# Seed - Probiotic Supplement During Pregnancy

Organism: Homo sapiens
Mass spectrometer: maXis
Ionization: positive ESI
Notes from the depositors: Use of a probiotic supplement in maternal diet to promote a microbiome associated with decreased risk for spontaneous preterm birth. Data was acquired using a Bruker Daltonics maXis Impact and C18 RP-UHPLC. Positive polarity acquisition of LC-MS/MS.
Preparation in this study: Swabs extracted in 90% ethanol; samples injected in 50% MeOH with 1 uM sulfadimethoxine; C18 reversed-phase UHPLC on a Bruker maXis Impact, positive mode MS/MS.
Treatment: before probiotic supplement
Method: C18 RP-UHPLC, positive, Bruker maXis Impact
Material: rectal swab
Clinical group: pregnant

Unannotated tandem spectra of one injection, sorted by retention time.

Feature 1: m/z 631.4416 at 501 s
# Dominant (above 50% of base peak)
631.442
# Minor (5-20%)
629.458
# Trace (below 5%)
139.114, 167.109, 353.231, 628.444, 628.902

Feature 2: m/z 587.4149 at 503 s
# Dominant (above 50% of base peak)
587.416
# Minor (5-20%)
558.020, 585.440
# Trace (below 5%)
87.045, 209.061, 331.223, 411.367, 584.388, 584.419, 584.890, 585.306, 585.387

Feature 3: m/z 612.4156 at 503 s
# Dominant (above 50% of base peak)
612.415
# Major (20-50%)
609.343, 610.341
# Minor (5-20%)
317.172, 609.423
# Trace (below 5%)
189.164, 269.132, 315.092, 359.219, 573.413, 609.904

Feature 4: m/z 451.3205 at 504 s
# Dominant (above 50% of base peak)
451.320
# Minor (5-20%)
433.307
# Trace (below 5%)
147.120, 161.098, 163.075, 407.332, 434.312, 449.303

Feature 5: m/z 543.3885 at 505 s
# Dominant (above 50% of base peak)
543.389
# Minor (5-20%)
541.359, 541.407
# Trace (below 5%)
311.296, 507.346, 508.352

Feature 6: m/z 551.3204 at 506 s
# Dominant (above 50% of base peak)
551.321
# Minor (5-20%)
449.252, 477.249, 495.261, 519.309
# Trace (below 5%)
80.949, 393.200, 421.184, 450.253, 451.270, 452.261, 478.250, 479.246, 493.250, 496.267, 548.373, 549.301, 549.378

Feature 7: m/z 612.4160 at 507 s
# Dominant (above 50% of base peak)
609.344, 612.414
# Major (20-50%)
610.346
# Minor (5-20%)
203.020, 317.172, 427.366, 443.337, 459.274, 551.323
# Trace (below 5%)
129.015, 283.266, 315.164, 433.345, 609.457

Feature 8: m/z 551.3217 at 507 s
# Dominant (above 50% of base peak)
551.323
# Minor (5-20%)
449.254, 451.258, 477.249, 549.305, 549.370
# Trace (below 5%)
133.092, 393.184, 450.257, 495.259, 499.321, 507.310, 508.321, 515.316, 519.312

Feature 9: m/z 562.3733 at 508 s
# Dominant (above 50% of base peak)
559.132, 560.135
# Minor (5-20%)
207.134, 515.314, 559.410, 560.407, 562.370

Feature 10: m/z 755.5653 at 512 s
# Dominant (above 50% of base peak)
755.564
# Minor (5-20%)
753.483, 753.511
# Trace (below 5%)
327.230, 752.501, 753.435

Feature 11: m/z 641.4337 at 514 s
# Dominant (above 50% of base peak)
641.436
# Minor (5-20%)
305.155
# Trace (below 5%)
175.146, 639.319, 639.418

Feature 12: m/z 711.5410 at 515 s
# Dominant (above 50% of base peak)
711.540
# Minor (5-20%)
709.482, 709.528
# Trace (below 5%)
337.106, 708.401

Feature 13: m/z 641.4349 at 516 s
# Dominant (above 50% of base peak)
641.435
# Trace (below 5%)
283.265, 305.160, 545.341, 638.447, 639.306, 639.441

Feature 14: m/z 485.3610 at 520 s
# Dominant (above 50% of base peak)
485.361
# Minor (5-20%)
483.369
# Trace (below 5%)
191.179

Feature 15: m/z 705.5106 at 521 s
# Dominant (above 50% of base peak)
705.514
# Minor (5-20%)
542.440, 703.475
# Trace (below 5%)
702.524

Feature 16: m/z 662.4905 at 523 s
# Dominant (above 50% of base peak)
662.491
# Major (20-50%)
659.466
# Minor (5-20%)
660.429, 660.473, 660.946

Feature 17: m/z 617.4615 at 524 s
# Dominant (above 50% of base peak)
617.462
# Major (20-50%)
540.005
# Minor (5-20%)
317.171, 393.971, 413.977, 415.974, 455.991, 475.995, 477.991, 558.021, 615.450
# Trace (below 5%)
125.992, 204.968, 245.933, 247.936, 269.934, 285.956, 287.952, 288.933, 289.944, 290.931, 291.942, 329.956, 331.956, 333.953, 350.952, 351.962, 353.958, 395.966, 416.961, 457.985, 478.979, 539.861, 541.020, 602.020, 615.391

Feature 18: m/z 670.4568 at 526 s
# Dominant (above 50% of base peak)
670.456
# Trace (below 5%)
282.054, 667.369, 667.447, 667.489, 668.383, 668.462, 668.517

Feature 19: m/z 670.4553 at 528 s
# Dominant (above 50% of base peak)
670.458
# Trace (below 5%)
475.325, 667.407, 667.455, 667.515, 668.441

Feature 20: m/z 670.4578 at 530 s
# Dominant (above 50% of base peak)
670.457
# Minor (5-20%)
407.206
# Trace (below 5%)
365.147, 408.205, 617.321, 635.411, 667.404, 667.453, 667.512, 668.488

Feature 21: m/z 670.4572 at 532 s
# Dominant (above 50% of base peak)
670.458
# Minor (5-20%)
407.204
# Trace (below 5%)
617.306, 667.085, 667.412, 667.462, 667.527, 668.477

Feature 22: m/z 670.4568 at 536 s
# Dominant (above 50% of base peak)
667.509, 670.454
# Major (20-50%)
668.515
# Minor (5-20%)
668.438

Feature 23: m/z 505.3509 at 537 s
# Dominant (above 50% of base peak)
505.352
# Minor (5-20%)
388.254
# Trace (below 5%)
184.887, 387.250, 502.354, 502.852

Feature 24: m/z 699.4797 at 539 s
# Dominant (above 50% of base peak)
699.480
# Trace (below 5%)
349.178, 664.444, 697.484, 697.541

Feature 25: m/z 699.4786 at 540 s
# Dominant (above 50% of base peak)
699.478
# Trace (below 5%)
401.231, 696.406, 696.469, 696.516, 697.532

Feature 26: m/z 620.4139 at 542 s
# Dominant (above 50% of base peak)
540.008
# Major (20-50%)
475.995, 477.991, 558.020
# Minor (5-20%)
269.939, 289.944, 331.956, 351.959, 393.973, 413.980, 415.973, 455.989, 457.985, 541.012, 620.411
# Trace (below 5%)
125.991, 247.932, 248.980, 267.941, 287.944, 290.928, 291.943, 311.950, 329.960, 333.953, 352.944, 353.955, 373.969, 391.976, 395.969, 411.984, 477.001, 478.983, 494.005, 559.022, 602.019

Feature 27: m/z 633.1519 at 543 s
# Dominant (above 50% of base peak)
633.152
# Trace (below 5%)
80.946, 184.889, 207.096, 223.063, 224.067, 225.064, 281.054, 285.007, 287.006, 299.064, 301.063, 333.203, 343.013, 355.072, 356.071, 357.071, 358.068, 371.099, 373.098, 598.401, 598.894, 629.466, 630.459, 630.757, 631.420

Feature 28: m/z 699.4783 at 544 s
# Dominant (above 50% of base peak)
699.479
# Trace (below 5%)
633.161, 696.506, 697.506

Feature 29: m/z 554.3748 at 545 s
# Dominant (above 50% of base peak)
554.372
# Minor (5-20%)
551.388, 551.643, 552.393, 552.631

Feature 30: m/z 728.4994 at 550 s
# Dominant (above 50% of base peak)
728.501
# Major (20-50%)
724.975
# Minor (5-20%)
725.460, 725.552, 726.474
# Trace (below 5%)
725.407

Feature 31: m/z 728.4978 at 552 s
# Dominant (above 50% of base peak)
728.498
# Trace (below 5%)
337.107, 724.970, 725.475, 725.572, 726.119, 726.567

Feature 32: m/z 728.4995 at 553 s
# Dominant (above 50% of base peak)
728.499
# Trace (below 5%)
342.772, 505.334, 724.974, 725.435, 725.559

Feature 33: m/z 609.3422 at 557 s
# Dominant (above 50% of base peak)
609.342
# Major (20-50%)
607.323
# Trace (below 5%)
184.889, 285.014, 606.447, 607.398, 607.456

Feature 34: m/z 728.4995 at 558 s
# Dominant (above 50% of base peak)
728.498
# Trace (below 5%)
337.098, 685.445, 725.530

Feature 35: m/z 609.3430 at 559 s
# Dominant (above 50% of base peak)
609.341
# Major (20-50%)
607.321
# Minor (5-20%)
607.410
# Trace (below 5%)
423.358, 424.368

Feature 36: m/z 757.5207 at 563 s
# Dominant (above 50% of base peak)
757.520
# Trace (below 5%)
184.886, 754.555, 755.562

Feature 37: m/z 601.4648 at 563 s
# Dominant (above 50% of base peak)
601.467
# Minor (5-20%)
599.444

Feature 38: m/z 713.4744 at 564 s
# Dominant (above 50% of base peak)
713.476
# Minor (5-20%)
109.101, 262.258, 516.467, 690.477, 690.976
# Trace (below 5%)
711.554

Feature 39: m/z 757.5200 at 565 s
# Dominant (above 50% of base peak)
757.521
# Trace (below 5%)
80.947, 184.076, 389.247, 755.562

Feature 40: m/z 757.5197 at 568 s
# Dominant (above 50% of base peak)
757.519
# Trace (below 5%)
755.568
